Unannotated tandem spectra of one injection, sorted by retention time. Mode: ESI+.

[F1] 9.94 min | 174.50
++++, > 50 %: [162.113 149.022]
+++, 15–50 %: [135.044 146.062 163.118 159.094 163.041 130.068 148.076 167.093 170.097 103.040 84.959 150.026 172.112 133.067 157.093]
++, 4–15 %: [120.082]

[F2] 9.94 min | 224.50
++++, > 50 %: [149.024 205.160 159.066]
+++, 15–50 %: [73.065 165.055 207.162 217.109 219.179 177.056 111.115 222.114 220.184 190.088 178.093 195.126 93.071 201.117 219.062]

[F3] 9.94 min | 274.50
++++, > 50 %: [149.023]
++, 4–15 %: [261.069 150.027 255.113 85.028 205.084 227.125 201.045]
+, ≤ 4 %: [121.029 262.067 211.097 147.080 161.095 257.125 270.282 193.091 57.069 203.110]

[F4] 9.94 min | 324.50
++++, > 50 %: [255.112 301.118]
+++, 15–50 %: [302.119 256.111 227.118]
++, 4–15 %: [240.090 283.106 241.096 317.119 212.093 227.081 257.125 228.121 242.107 199.126 167.080 303.122]
+, ≤ 4 %: [305.086]

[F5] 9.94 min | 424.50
++++, > 50 %: [407.204]
+++, 15–50 %: [409.203 409.053 421.184 295.104 221.085 408.217 415.253 405.220 413.263 207.032 419.218]
++, 4–15 %: [147.052 409.275 133.085 422.203 406.188 341.018]

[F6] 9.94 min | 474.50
++++, > 50 %: [341.018 445.118 429.091 147.059 341.210]
+++, 15–50 %: [468.246 221.085 446.123 369.122 344.170 447.120 343.020 465.201 133.086 461.184 342.015 469.267 431.087]

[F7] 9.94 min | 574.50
++++, > 50 %: [569.316 133.084 567.262 560.310 568.851 331.223 565.266 547.333 571.265 559.357]
+++, 15–50 %: [558.204 562.326 177.109 564.350 558.347 313.212 551.219 464.181]

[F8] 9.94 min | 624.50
++++, > 50 %: [610.185 611.185 355.069 612.185 613.319]
+++, 15–50 %: [619.488 617.466 619.389 620.376 620.251 166.086 603.352 601.271 616.415 615.279 606.381 615.456 120.083]

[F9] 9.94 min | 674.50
++++, > 50 %: [498.236 480.224 657.346 359.204]
+++, 15–50 %: [663.420 499.237 659.339 355.131 481.236 664.412 327.233 671.326 520.217 656.268 658.349 655.346 177.089 500.232]

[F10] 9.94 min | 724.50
++++, > 50 %: [701.373 712.226]
+++, 15–50 %: [702.382 713.232 707.449 699.289 714.228 708.440]
++, 4–15 %: [698.786 703.368 699.793 718.245 715.358 393.084 709.250 371.105 177.087 710.446]

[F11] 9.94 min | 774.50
++++, > 50 %: [758.223 766.720 768.485 770.455 768.683 761.228 759.230 759.377 766.464 765.283 766.251 761.447 771.301 765.486]
+++, 15–50 %: [764.883 765.994 760.228 772.467]

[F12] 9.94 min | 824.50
++++, > 50 %: [821.515 821.774 822.281 813.106 805.428 815.491 803.415 817.501 807.486 802.099 822.017 813.299 814.476 804.507]
+++, 15–50 %: [812.083 820.500 819.394 812.497]

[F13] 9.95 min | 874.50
++++, > 50 %: [872.550 863.507 860.530 872.809 858.523 854.528 859.521 844.789 858.333 849.289 861.522 849.541 860.335 864.526 861.141 872.304 860.738 870.039]

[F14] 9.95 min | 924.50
++++, > 50 %: [902.536 905.309 905.070 903.549 900.572]
+++, 15–50 %: [905.578 904.566 904.822 909.569 905.810 910.812 901.781 901.068 920.319 900.321 907.548 910.288 901.571]

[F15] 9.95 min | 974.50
++++, > 50 %: [967.486 968.503]
+++, 15–50 %: [960.606 969.502 960.354 951.521 971.598 953.576 956.103 960.104 971.378 960.866]
++, 4–15 %: [961.358 970.492 952.511 957.357 954.098 970.857]

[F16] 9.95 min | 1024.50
++++, > 50 %: [1011.519]
+++, 15–50 %: [1012.509 1013.520 1012.840 1019.380 1014.876 1015.899]
++, 4–15 %: [1002.594 1018.579 1006.017 1013.051 1004.617 1021.297 1016.617 1021.831 1020.965 1016.126 1017.574]

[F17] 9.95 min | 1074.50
++++, > 50 %: [1053.411 1069.580 1054.056 1055.071 1054.823 888.342 1070.590 1056.551 1055.556 1054.556]
+++, 15–50 %: [1054.407 1058.602 1050.828 1064.566 1069.802 1069.309 1060.313 1071.595]

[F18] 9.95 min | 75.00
++++, > 50 %: [59.050]
+++, 15–50 %: [61.039 69.043]
++, 4–15 %: [53.001 53.038 58.066 70.066 60.063 55.044 73.064 60.048]
+, ≤ 4 %: [56.050 72.080 60.081 51.024]

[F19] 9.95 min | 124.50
++++, > 50 %: [118.086 58.065]
+++, 15–50 %: [59.048 59.073]
++, 4–15 %: [65.037 121.031 114.070 70.065 73.064 77.037 91.052 119.089 117.057 120.084 61.028 122.098 60.043 110.086]

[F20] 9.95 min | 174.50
++++, > 50 %: [162.114 149.024 146.061]
+++, 15–50 %: [163.127 130.068 163.040 103.039 84.961 91.056 107.082 132.044 77.039 135.115 148.081 133.065 110.070 131.083 85.028]

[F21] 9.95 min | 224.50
++++, > 50 %: [149.024 205.159]
+++, 15–50 %: [165.057 159.066 73.066 222.110 220.184 219.176 217.104 177.056 207.164 121.065 205.099 166.077 93.070 129.071 91.052 185.100]

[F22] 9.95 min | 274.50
++++, > 50 %: [149.022]
++, 4–15 %: [85.028 150.026 227.123 261.069 255.113 205.085]
+, ≤ 4 %: [201.047 133.086 121.029 262.066 147.076 269.132 263.067 57.070 225.125]

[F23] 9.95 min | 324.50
++++, > 50 %: [255.114 301.120]
+++, 15–50 %: [227.116 256.117 302.120]
++, 4–15 %: [283.108 240.092 241.094 239.085 212.095 228.121 317.130 238.085 210.092 257.120 303.127 268.083 226.077]

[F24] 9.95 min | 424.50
++++, > 50 %: [407.201 185.118]
+++, 15–50 %: [409.192 402.213 408.209 357.203 221.085 207.034 295.103 421.189 149.023 410.131 133.085 341.022 399.224 422.262 112.895 416.244]

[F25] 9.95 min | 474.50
++++, > 50 %: [445.119 341.019 147.059]
+++, 15–50 %: [468.244 341.211 429.088 221.084 430.084 369.120 446.116 459.171 342.019 281.051 464.188 447.119 455.774 344.172 461.166]

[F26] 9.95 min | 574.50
++++, > 50 %: [567.272 569.298 133.086 331.227 313.215]
+++, 15–50 %: [544.294 560.306 564.366 355.123 555.344 349.236 552.292 177.107 551.301 565.258 89.060 559.337 557.296]

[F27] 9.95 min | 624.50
++++, > 50 %: [610.188 612.188 355.069 611.178]
+++, 15–50 %: [619.487 620.391 620.251 619.394 166.088 603.361 620.740 613.330 357.072 607.338 356.073 617.456 120.082 616.280]

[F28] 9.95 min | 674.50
++++, > 50 %: [498.234 480.226 359.207 663.411 657.348 499.241 355.124]
+++, 15–50 %: [327.231 481.228 664.414 655.325 520.218 659.352 429.094 177.090 360.214 500.232 482.223]

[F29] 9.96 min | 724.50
++++, > 50 %: [701.374 712.221]
+++, 15–50 %: [702.375 713.227 707.443 703.372 371.104 714.228]
++, 4–15 %: [708.441 718.248 177.087 699.289 715.346 393.083 699.787 720.665 717.648 704.371]

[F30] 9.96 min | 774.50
++++, > 50 %: [761.401 768.488 769.491 765.464 765.990 765.720 767.459 755.281 758.225 759.213 765.285 770.467 765.087 766.475 769.090 765.887 768.678 764.892]

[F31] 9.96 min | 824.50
++++, > 50 %: [821.283 821.518 813.310 817.514 803.404 817.281 804.491 818.677 812.904 822.012 811.695 821.767 807.300 816.491 805.418 814.480 802.327 822.271]

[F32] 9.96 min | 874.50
++++, > 50 %: [860.524 858.515 872.801 872.552]
+++, 15–50 %: [857.338 860.936 854.523 869.320 861.134 861.509 849.530 868.502 870.052 864.930 860.348 857.537 862.530 851.312]

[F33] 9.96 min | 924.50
++++, > 50 %: [902.526 905.070 905.326 904.814 905.566 904.556]
+++, 15–50 %: [903.547 900.561 901.548 905.830 902.774 906.340 913.555 915.060 910.572 907.518 912.353 900.330]

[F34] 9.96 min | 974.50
++++, > 50 %: [967.492]
+++, 15–50 %: [968.487 960.599 960.357 971.603 969.489 951.531 960.857 961.345 965.579 953.346]
++, 4–15 %: [950.600 960.099 965.093 961.590 972.596 963.604 948.799]

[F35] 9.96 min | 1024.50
++++, > 50 %: [1011.516 1012.529]
+++, 15–50 %: [1013.535]
++, 4–15 %: [1014.586 1021.600 1009.398 1018.366 1020.120 1016.140 1022.812 1012.819 1019.873 1015.383 1015.872 1003.364 1011.871 998.347 1015.618]

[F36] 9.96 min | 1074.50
++++, > 50 %: [1055.568 1054.827 1055.081 1054.582]
+++, 15–50 %: [1053.405 1055.326 1064.574 1054.067 1054.323 1056.079 1055.833 1069.606 1059.585 1056.545 1053.819 1051.072 1063.352 1071.907]

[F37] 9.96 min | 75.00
++++, > 50 %: [59.051]
+++, 15–50 %: [69.045 61.041 53.002 58.065]
++, 4–15 %: [60.051 73.066 70.066 53.041 56.051 55.053]
+, ≤ 4 %: [72.047 65.038 60.081 72.075]

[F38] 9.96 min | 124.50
++++, > 50 %: [118.086 58.065]
+++, 15–50 %: [59.071]
++, 4–15 %: [59.049 121.028 65.039 73.064 72.080 119.091 79.052 114.089 70.065 120.082 91.054 55.054 77.037 107.058 84.959]

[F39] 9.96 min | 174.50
++++, > 50 %: [162.114 149.025 146.061 135.044]
+++, 15–50 %: [163.040 130.065 84.959 118.085 133.068 148.077 120.080 158.097 91.055 105.070 163.121 141.960 132.045 157.092]

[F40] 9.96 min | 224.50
++++, > 50 %: [205.159 149.024]
+++, 15–50 %: [220.180 165.056 73.065 159.067 219.173 217.109 121.066 137.096 91.055 133.103 207.164 222.119 129.067 173.083 210.118 145.099]

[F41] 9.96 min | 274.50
++++, > 50 %: [149.023]
+++, 15–50 %: [85.028]
++, 4–15 %: [150.025 261.066 255.114 227.123 205.083 121.028]
+, ≤ 4 %: [270.278 201.047 161.096 57.071 253.153 144.099 167.069 191.138 212.097 239.140]

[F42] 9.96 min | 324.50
++++, > 50 %: [255.114 301.121]
+++, 15–50 %: [256.117 302.123 283.110 227.120]
++, 4–15 %: [240.090 241.100 227.085 257.127 273.133 209.113 210.095 212.098 317.119 295.273 242.108 284.115]

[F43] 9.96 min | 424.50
++++, > 50 %: [407.196]
+++, 15–50 %: [409.187 295.103 409.057 207.033 411.194 413.280 133.084 416.254 221.080 415.248 221.133]
++, 4–15 %: [405.168 408.209 421.228 357.209 421.180 112.895]

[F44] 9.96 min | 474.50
++++, > 50 %: [341.014 429.083 445.115 147.059 369.122]
+++, 15–50 %: [446.124 221.085 447.113 468.242 207.028 341.203 342.015 460.172 344.168 457.257 464.187 133.084 455.769]

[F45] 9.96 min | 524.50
++++, > 50 %: [281.052]
+++, 15–50 %: [147.053 503.114 341.211 282.053 133.087 221.086 519.139 509.264 477.799 283.051 415.040 326.972 520.141 177.111]
++, 4–15 %: [416.030 504.313 89.058]

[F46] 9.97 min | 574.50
++++, > 50 %: [569.321 560.332 567.269 565.266 331.229]
+++, 15–50 %: [557.212 562.346 133.086 553.256 551.269 555.348 313.219 563.351 561.382 570.353 555.278 552.248 568.276]

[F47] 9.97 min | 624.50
++++, > 50 %: [610.187 611.182 355.072]
+++, 15–50 %: [612.184 619.387 617.469 166.086 620.381 619.486 620.247 614.316 613.185 603.361 613.317 606.369 601.262 607.305 357.071]

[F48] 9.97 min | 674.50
++++, > 50 %: [498.232 480.223 359.203 663.410 657.339]
+++, 15–50 %: [671.335 664.415 655.348 499.236 659.341 327.230 520.213 429.088 355.128 481.220 500.232 658.351 654.364]

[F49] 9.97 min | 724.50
++++, > 50 %: [701.369]
+++, 15–50 %: [712.217 707.440 702.370 703.369 699.285 713.222 371.099 708.433 698.795 716.353]
++, 4–15 %: [715.343 714.220 177.085 710.444 717.369 393.076 709.463]

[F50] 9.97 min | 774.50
++++, > 50 %: [759.224 768.486 759.384 758.225 761.479 770.475 753.469 765.086 756.260 766.478 768.698 768.886 765.733 768.270 755.467 761.406 771.475 750.463]

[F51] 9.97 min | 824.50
++++, > 50 %: [821.521 821.769 809.507 822.021]
+++, 15–50 %: [805.424 820.507 817.281 821.275 808.834 808.513 810.256 812.713 817.516 813.517 806.982 816.104 815.484 802.697]

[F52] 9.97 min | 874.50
++++, > 50 %: [872.547 860.531 858.524 872.295 860.730 859.300 857.521 855.526 850.515 860.302 849.542 851.748 857.143 851.332 849.302 863.455 870.937 872.802]

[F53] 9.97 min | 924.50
++++, > 50 %: [905.330 904.814 905.068 902.543 903.537 900.565 900.322 904.554]
+++, 15–50 %: [905.570 914.553 908.555 909.930 906.564 900.812 917.804 900.061 911.555 909.313]

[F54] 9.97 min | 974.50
++++, > 50 %: [967.488 968.489]
+++, 15–50 %: [960.354 960.611 951.551 961.097 960.853 956.357 971.599 953.607 956.102 969.501 964.106 961.865 955.588 951.806 964.599 955.849]

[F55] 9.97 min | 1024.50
++++, > 50 %: [1011.526 1012.513]
+++, 15–50 %: [1013.516 1016.400 1013.602 1017.409 1005.998 1007.383 1009.600 1019.356 1016.623 987.869 1009.779 1014.355 1022.833 1009.417 1019.633 1016.136]

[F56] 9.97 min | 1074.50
++++, > 50 %: [1055.550 1055.081 1056.546]
+++, 15–50 %: [1055.339 1054.828 1054.414 1057.586 1054.577 1053.406 1069.579 1060.056 1059.566 1060.322 1067.149 1064.049 1072.646 1051.405 1053.109]

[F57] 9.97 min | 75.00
++++, > 50 %: [59.051]
+++, 15–50 %: [60.046 69.045 53.002]
++, 4–15 %: [61.038 51.022 53.037 70.049 55.055 73.067 53.999]
+, ≤ 4 %: [62.027 60.066 56.050]

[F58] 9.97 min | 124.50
++++, > 50 %: [118.087 58.065]
+++, 15–50 %: [59.049 59.073 72.080]
++, 4–15 %: [65.038 117.067 91.056 121.028 70.065 119.090 77.040 122.095 104.050 73.064 72.045 100.074 108.080]

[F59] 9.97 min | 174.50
++++, > 50 %: [162.113]
+++, 15–50 %: [149.023 135.043 146.062 84.958 170.097 130.066]
++, 4–15 %: [55.055 91.054 132.081 142.078 88.020 105.069 157.096 156.084 121.093 128.057 171.102]

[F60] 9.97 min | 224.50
++++, > 50 %: [205.159 149.023]
+++, 15–50 %: [220.183 219.172 73.066 155.071 159.067 222.114 129.071 165.054 91.056 207.162 77.039 203.144 209.154 119.046 93.071 221.105]

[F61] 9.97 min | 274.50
++++, > 50 %: [149.025]
+++, 15–50 %: [85.028]
++, 4–15 %: [227.127 255.114 261.067 205.087 150.028 133.089 121.030]
+, ≤ 4 %: [57.070 221.126 270.284 259.220 229.139 267.125 233.194 239.153 253.174]

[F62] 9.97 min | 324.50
++++, > 50 %: [301.116 255.112]
+++, 15–50 %: [302.120 256.114 317.126 283.104]
++, 4–15 %: [227.119 227.084 240.091 241.095 321.132 305.093 303.126 284.108 313.145 315.140 257.127 210.090]

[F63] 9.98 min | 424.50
++++, > 50 %: [407.205 409.063]
+++, 15–50 %: [357.205 410.192 409.189 415.256 133.085 408.216 404.252 221.085 185.118 416.262 89.060 413.103 295.104 414.253 405.246 207.034]

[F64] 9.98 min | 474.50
++++, > 50 %: [341.015 147.060 445.119 429.083]
+++, 15–50 %: [221.083 446.120 341.206 469.243 369.122 343.012 464.164 344.171 342.017 459.174 133.084 465.204 453.155 447.123]

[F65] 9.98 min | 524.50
++++, > 50 %: [281.052 147.054]
+++, 15–50 %: [282.052 133.087 221.085 519.142 341.210 513.298 283.051 503.248 499.797 415.035 503.107 509.283 326.968 504.301 148.063 488.332]

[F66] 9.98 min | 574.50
++++, > 50 %: [569.318 567.274 560.328]
+++, 15–50 %: [557.217 565.258 331.225 559.340 133.087 313.219 295.209 568.270 563.278 464.177 570.201 547.332 349.249 564.439 565.368]

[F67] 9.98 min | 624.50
++++, > 50 %: [610.182 355.073 611.183]
+++, 15–50 %: [612.179 619.398 617.469 619.491 166.086 620.380 356.070 615.436 620.742 620.244 613.316 616.408 357.071 603.363 221.085]

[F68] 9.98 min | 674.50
++++, > 50 %: [498.230 657.340 480.223 663.414 359.204]
+++, 15–50 %: [664.419 650.402 327.232 355.127 671.327 655.350 499.237 481.226 672.345 658.351 655.791 659.366 177.088]

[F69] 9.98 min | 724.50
++++, > 50 %: [701.378 712.218]
+++, 15–50 %: [702.377 707.442 703.365 713.221 718.256 715.349 177.085 714.224]
++, 4–15 %: [717.354 371.100 708.437 709.440 698.795 699.276 710.440 716.358]

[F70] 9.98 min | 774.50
++++, > 50 %: [759.226 758.232 766.486 761.396 770.488 768.476 765.456 769.483 772.469 768.683 771.257 765.996 771.872 761.476 754.473 765.299 762.407 757.320]

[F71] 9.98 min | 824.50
++++, > 50 %: [821.772 821.518 805.427 812.509 822.511 809.330 817.508 817.289 813.509 821.284 819.474 803.405 813.307 813.121 816.305 806.476 810.492 816.502]

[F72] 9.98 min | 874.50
++++, > 50 %: [872.556 860.539 872.798 859.518 858.519 857.536 853.313 855.536 851.524 857.350 860.731 857.736 864.058 863.764]
+++, 15–50 %: [868.512 861.330 853.532 865.533]

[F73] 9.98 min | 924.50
++++, > 50 %: [902.539 905.328 904.812]
+++, 15–50 %: [910.343 900.556 905.565 905.069 904.576 909.559 910.560 903.546 900.316 920.544 904.332 915.559 908.547 907.544 915.803]

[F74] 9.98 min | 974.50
++++, > 50 %: [967.482 968.491]
+++, 15–50 %: [960.584 960.850 971.584 969.496 960.350 955.850 961.364 951.523 955.589 954.578 956.358 960.084 964.347 964.586]
++, 4–15 %: [963.863 952.539]

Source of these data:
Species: Homo sapiens
Instrument: TripleTOF 5600+
Study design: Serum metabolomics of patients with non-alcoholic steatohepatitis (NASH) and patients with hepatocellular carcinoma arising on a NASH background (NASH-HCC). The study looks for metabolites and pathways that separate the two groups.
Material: serum
Method: SWATH positive mode
Clinical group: NASH without carcinoma
Project: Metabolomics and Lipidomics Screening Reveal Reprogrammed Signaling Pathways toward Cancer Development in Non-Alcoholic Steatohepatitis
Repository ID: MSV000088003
